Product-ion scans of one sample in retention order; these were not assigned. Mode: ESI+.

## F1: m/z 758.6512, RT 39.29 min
(57.0707, 0.12) (59.0499, 0.04)
(71.0863, 0.18) (83.0498, 0.03)
(101.0601, 0.25) (111.0444, 0.46)
(129.0547, 1.00) (130.0581, 0.06)
(147.0652, 0.28)

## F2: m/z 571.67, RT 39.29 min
(163.1332, 0.10) (167.0341, 0.09)
(175.1328, 0.40) (182.1904, 1.00)
(183.1937, 0.11) (227.2003, 0.16)
(233.1743, 0.15) (329.1783, 0.09)
(331.1216, 0.09) (413.2662, 0.26)

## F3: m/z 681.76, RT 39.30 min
(199.1692, 0.36) (200.1725, 0.06)
(227.2004, 1.00) (228.2038, 0.21)
(233.1746, 0.20) (291.2162, 0.05)
(311.2924, 0.06) (370.8986, 0.03)
(372.8937, 0.03) (679.4611, 0.03)

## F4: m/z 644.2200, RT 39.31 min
(165.9713, 0.20) (193.9661, 0.87)
(211.9766, 1.00) (242.0020, 0.24)
(269.9969, 0.23) (288.0801, 0.22)
(306.0906, 0.31) (323.0937, 0.27)
(324.1010, 0.31) (338.1321, 0.20)

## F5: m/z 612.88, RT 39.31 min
(149.0233, 0.64) (307.0990, 0.70)
(317.0109, 0.67) (319.0108, 0.92)
(324.9790, 0.54) (341.9931, 0.56)
(342.9900, 1.00) (344.9902, 0.77)
(351.0888, 0.48) (437.1045, 0.54)

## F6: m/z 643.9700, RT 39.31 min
(175.1329, 0.18) (193.9660, 0.80)
(211.9765, 1.00) (242.0022, 0.27)
(269.9969, 0.22) (288.0799, 0.21)
(306.0905, 0.31) (323.0933, 0.30)
(324.1007, 0.34) (338.1327, 0.22)

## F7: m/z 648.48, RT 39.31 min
(193.9665, 0.25) (211.9767, 0.37)
(233.1745, 1.00) (249.9922, 0.31)
(295.9970, 0.42) (306.0895, 0.33)
(324.1028, 0.30) (364.0939, 0.28)
(418.2147, 0.28) (476.2192, 0.22)

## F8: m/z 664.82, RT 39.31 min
(149.0234, 0.67) (157.1223, 0.44)
(175.1329, 1.00) (199.1693, 0.85)
(200.1729, 0.13) (227.2005, 0.95)
(228.2039, 0.17) (233.1745, 0.37)
(359.0282, 0.27) (495.2661, 0.10)

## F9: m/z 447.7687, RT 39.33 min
(71.0863, 1.00) (73.0476, 0.15)
(91.0582, 0.09) (105.0340, 0.12)
(149.0233, 0.26) (165.9710, 0.08)
(193.9660, 0.33) (207.0654, 0.13)
(211.9765, 0.54) (242.0024, 0.11)

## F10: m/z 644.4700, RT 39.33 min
(165.9712, 0.19) (193.9661, 0.79)
(211.9766, 1.00) (242.0022, 0.25)
(269.9971, 0.21) (288.0803, 0.23)
(306.0906, 0.27) (323.0940, 0.25)
(324.1008, 0.31) (338.1323, 0.21)

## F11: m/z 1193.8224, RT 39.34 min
(149.0234, 0.42) (150.0267, 0.13)
(151.0280, 0.03) (167.0339, 0.05)
(171.0052, 0.09) (189.0158, 0.13)
(301.1407, 0.45) (302.1441, 0.08)
(413.2659, 1.00) (414.2693, 0.24)

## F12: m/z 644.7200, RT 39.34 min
(149.0233, 0.23) (193.9661, 0.81)
(211.9766, 1.00) (242.0021, 0.29)
(269.9974, 0.20) (288.0800, 0.23)
(306.0908, 0.26) (323.0933, 0.35)
(324.1012, 0.30) (338.1321, 0.21)

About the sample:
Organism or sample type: Theonella swinhoei
Instrument: Q Exactive
Study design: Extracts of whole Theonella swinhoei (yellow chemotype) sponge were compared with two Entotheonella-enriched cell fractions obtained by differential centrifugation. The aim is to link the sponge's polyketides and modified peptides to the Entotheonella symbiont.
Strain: yellow chemotype
Material: whole sponge
Dataset: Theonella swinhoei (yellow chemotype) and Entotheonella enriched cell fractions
